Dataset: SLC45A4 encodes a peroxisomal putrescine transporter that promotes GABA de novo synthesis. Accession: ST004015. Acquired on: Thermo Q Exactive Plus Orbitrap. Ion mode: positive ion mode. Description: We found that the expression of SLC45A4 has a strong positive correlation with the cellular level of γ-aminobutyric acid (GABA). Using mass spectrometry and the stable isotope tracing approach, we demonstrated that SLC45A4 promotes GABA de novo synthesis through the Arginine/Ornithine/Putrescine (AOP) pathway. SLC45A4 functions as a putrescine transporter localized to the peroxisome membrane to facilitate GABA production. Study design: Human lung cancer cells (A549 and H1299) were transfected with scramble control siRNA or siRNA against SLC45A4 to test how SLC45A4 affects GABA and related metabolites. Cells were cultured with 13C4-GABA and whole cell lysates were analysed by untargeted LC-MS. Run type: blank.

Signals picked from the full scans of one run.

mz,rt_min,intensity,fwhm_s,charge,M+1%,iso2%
288.944,2.19,3.8e4,11,-,-,-
228.123,2.19,3.6e4,4,-,-,-
128.954,2.20,1.8e5,68,-,-,-
172.133,2.20,7.4e4,23,-,-,-
373.175,2.20,4.6e4,3,-,-,-
155.106,2.20,3.9e4,8,-,-,-
296.206,2.20,5.9e4,16,-,-,-
293.195,2.20,4.4e4,6,-,-,-
99.056,2.20,3.7e4,2,-,-,-
628.193,2.20,3.6e4,4,-,-,-
266.159,2.20,3.5e4,5,-,-,-
145.097,2.20,3.0e4,3,-,-,-
295.158,2.21,7.2e4,25,-,-,-
229.199,2.21,4.8e4,13,-,-,-
129.052,2.21,3.7e4,5,-,-,-
296.243,2.21,3.4e4,2,-,-,-
413.265,2.22,6.1e4,25,-,-,-
166.122,2.22,4.3e4,24,-,-,-
393.298,2.22,4.0e4,4,-,-,-
208.190,2.22,3.6e4,5,-,-,-
257.099,2.22,3.3e4,3,-,-,-
266.006,2.22,5.0e4,9,-,-,-
313.234,2.22,4.8e4,16,-,-,-
238.180,2.22,4.3e4,4,-,-,-
218.154,2.22,4.0e4,12,-,-,-
80.050,2.22,3.6e4,2,-,-,-
419.274,2.23,1.7e5,20,-,-,-
252.180,2.23,1.1e5,19,-,-,-
381.253,2.23,9.9e4,25,-,-,-
117.091,2.23,8.5e4,14,-,-,-
436.341,2.23,6.6e4,17,-,-,-
157.050,2.23,5.7e4,17,-,-,-
368.264,2.23,5.5e4,18,-,-,-
310.201,2.23,5.3e4,15,-,-,-
367.237,2.23,5.2e4,15,-,-,-
115.076,2.23,5.0e4,10,-,-,-
229.068,2.23,4.7e4,4,-,-,-
186.148,2.23,4.2e4,5,-,-,-
214.180,2.23,3.6e4,7,-,-,-
299.110,2.23,1.7e5,30,-,-,-
